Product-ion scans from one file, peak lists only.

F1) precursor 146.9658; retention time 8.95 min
61.9880 999
117.9187 48

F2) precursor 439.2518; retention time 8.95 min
99.9258 210
115.9208 120
116.9286 292
439.2524 999

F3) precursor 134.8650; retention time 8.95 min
101.9809 999
124.0014 119
124.9967 391
129.9757 657
132.8679 282
134.8651 184

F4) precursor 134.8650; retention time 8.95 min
99.9257 252
134.8658 999

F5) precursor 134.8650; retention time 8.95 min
99.9257 296
117.9184 145
134.8654 999

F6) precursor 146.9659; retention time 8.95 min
61.9880 999

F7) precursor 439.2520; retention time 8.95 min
99.9258 199
115.9208 125
116.9286 293
439.2526 999

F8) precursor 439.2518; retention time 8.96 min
113.9262 50
115.9207 999
116.9210 116
116.9284 378
117.9285 43
146.9658 131
439.2519 69

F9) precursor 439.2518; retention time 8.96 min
99.9258 188
115.9207 115
116.9286 271
439.2524 999

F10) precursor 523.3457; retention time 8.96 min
523.3457 999

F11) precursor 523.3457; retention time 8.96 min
99.9258 180
115.9208 127
116.9286 253
523.3466 999

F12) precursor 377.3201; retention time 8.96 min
69.0700 259
157.1013 127
377.3201 999

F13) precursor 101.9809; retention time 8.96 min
101.9809 999

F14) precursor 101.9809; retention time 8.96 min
61.9879 758
99.9258 999

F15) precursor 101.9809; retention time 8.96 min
61.9880 999
99.9259 430

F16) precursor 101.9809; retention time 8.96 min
61.9880 999
99.9257 559

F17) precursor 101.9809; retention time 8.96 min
61.9879 999

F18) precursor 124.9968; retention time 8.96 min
101.9809 999
102.9569 182
104.9539 77
124.9968 434

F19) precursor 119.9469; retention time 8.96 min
61.9880 999

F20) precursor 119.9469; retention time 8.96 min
61.9880 999

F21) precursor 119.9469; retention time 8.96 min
61.9880 999

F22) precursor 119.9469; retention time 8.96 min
61.9880 999

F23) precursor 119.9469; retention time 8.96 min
61.9879 999

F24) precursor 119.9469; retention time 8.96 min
61.9880 999

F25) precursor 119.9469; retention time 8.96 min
61.9880 999

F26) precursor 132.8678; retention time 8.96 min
115.9208 999
132.8681 200

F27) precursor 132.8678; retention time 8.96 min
115.9206 999
132.8678 367

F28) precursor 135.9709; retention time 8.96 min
80.9650 127
100.9258 55
105.9604 42
135.9710 999

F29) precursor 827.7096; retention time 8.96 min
95.0856 24
571.4693 47
827.7100 999

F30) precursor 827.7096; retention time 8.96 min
95.0854 26
571.4689 51
827.7097 999

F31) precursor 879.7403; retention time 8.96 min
879.7403 999

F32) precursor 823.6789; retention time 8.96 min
67.0543 27
69.0699 36
81.0699 34
83.0855 25
93.0699 14
95.0855 30
97.1012 18
107.0855 10
109.1012 11
121.1012 22
135.1168 17
547.4724 25
569.4538 80
823.6786 999

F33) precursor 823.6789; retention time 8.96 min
550.4923 48
569.4531 63
823.6778 999

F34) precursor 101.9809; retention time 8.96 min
61.9879 798
99.9259 999

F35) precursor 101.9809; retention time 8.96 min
61.9879 999
99.9257 793

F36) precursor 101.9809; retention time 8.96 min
61.9879 999
99.9257 874

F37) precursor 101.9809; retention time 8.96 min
61.9881 999

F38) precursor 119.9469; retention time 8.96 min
116.9514 69
119.9469 999

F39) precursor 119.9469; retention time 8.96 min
61.9880 999

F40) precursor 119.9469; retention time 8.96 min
61.9880 999

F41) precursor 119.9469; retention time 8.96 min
61.9880 999

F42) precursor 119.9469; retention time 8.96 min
61.9879 999

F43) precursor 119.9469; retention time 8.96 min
61.9879 999

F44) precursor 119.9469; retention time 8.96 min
61.9879 999

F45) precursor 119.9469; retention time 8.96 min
61.9880 999

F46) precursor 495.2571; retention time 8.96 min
101.9809 500
102.9568 111
104.9538 42
132.8678 119
134.8651 81
135.9708 104
353.1424 63
355.1582 345
356.1605 75
381.1738 107
383.1893 299
384.1914 73
493.2623 47
495.2572 999

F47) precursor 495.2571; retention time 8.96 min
115.9210 88
116.9287 999
495.2568 195

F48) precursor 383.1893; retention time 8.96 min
101.9809 63
113.9262 50
115.9207 999
116.9210 116
116.9284 378
117.9285 43
129.9757 43
355.1582 43

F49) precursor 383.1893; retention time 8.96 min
99.9259 182
115.9208 115
116.9286 290
383.1896 999

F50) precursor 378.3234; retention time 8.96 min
69.0700 159
355.1931 123
378.3239 999

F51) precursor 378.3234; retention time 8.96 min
69.0700 180
355.1932 148
378.3242 999

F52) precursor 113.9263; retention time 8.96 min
97.9313 47
99.9258 999
100.9260 112
100.9336 769
101.9337 90
113.9263 346

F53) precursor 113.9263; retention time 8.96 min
68.9954 9
69.9988 9
97.9314 210
113.9264 999

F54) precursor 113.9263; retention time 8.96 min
68.9954 10
97.9314 209
113.9264 999

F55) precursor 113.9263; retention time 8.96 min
68.9955 21
69.9989 21
97.9314 208
113.9263 999

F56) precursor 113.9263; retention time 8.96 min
68.9955 17
69.9989 16
97.9314 202
113.9263 999

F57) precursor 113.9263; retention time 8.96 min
68.9955 30
69.9989 26
97.9314 197
113.9263 999

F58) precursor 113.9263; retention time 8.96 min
68.9955 18
69.9988 19
97.9315 203
113.9264 999

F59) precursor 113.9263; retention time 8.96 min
68.9955 27
69.9989 26
97.9314 198
113.9263 999

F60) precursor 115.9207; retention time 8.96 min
97.9313 7
99.9258 155
100.9260 17
100.9336 121
101.9337 14
113.9262 51
115.9207 999

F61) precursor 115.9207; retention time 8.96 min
99.9259 206
115.9207 999

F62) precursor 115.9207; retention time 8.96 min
99.9259 210
115.9209 999

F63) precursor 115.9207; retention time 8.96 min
99.9258 206
115.9207 999

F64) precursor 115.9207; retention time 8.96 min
99.9257 204
115.9206 999

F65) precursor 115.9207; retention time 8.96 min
99.9259 208
115.9208 999

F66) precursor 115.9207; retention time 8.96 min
99.9258 201
115.9207 999

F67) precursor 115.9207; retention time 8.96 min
99.9259 204
115.9208 999

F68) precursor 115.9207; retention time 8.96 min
99.9258 205
115.9207 999

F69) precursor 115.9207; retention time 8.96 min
99.9258 198
115.9208 999

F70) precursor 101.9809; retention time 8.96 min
61.9879 640
99.9258 999

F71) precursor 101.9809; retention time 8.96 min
61.9880 999
99.9259 876

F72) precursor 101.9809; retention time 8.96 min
61.9879 999
99.9258 781

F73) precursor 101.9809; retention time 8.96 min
61.9880 999

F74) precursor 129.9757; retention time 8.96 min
61.9879 999

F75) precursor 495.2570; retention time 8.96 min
115.9209 88
116.9286 999
495.2568 250

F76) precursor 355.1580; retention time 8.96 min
99.9258 188
115.9206 116
116.9285 323
343.1587 13
355.1583 999

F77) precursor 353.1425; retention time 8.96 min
99.9259 157
114.9342 69
115.9209 112
116.9287 283
353.1405 999

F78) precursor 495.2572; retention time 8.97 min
115.9209 88
116.9286 999
495.2570 222

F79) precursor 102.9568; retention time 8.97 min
101.9240 999

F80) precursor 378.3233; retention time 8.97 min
69.0699 85
157.1013 70
378.3235 999

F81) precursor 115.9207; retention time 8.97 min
99.9259 212
115.9209 999

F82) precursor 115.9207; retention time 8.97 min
99.9258 207
115.9207 999

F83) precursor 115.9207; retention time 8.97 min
99.9259 207
115.9209 999

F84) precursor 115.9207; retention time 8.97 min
99.9259 208
115.9208 999

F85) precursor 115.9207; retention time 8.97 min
99.9258 204
115.9208 999

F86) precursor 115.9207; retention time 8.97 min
99.9260 198
115.9209 999

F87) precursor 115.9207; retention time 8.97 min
99.9259 208
115.9209 999

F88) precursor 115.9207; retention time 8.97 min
99.9259 202
115.9209 999

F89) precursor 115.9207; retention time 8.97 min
99.9259 204
115.9209 999

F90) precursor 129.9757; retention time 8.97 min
101.9809 999
102.9568 222
104.9538 83
124.0015 111
124.9967 398
129.9757 685

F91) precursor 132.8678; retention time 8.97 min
101.9809 999
102.9568 222
104.9538 83
124.0015 111
124.9967 398
132.8678 238
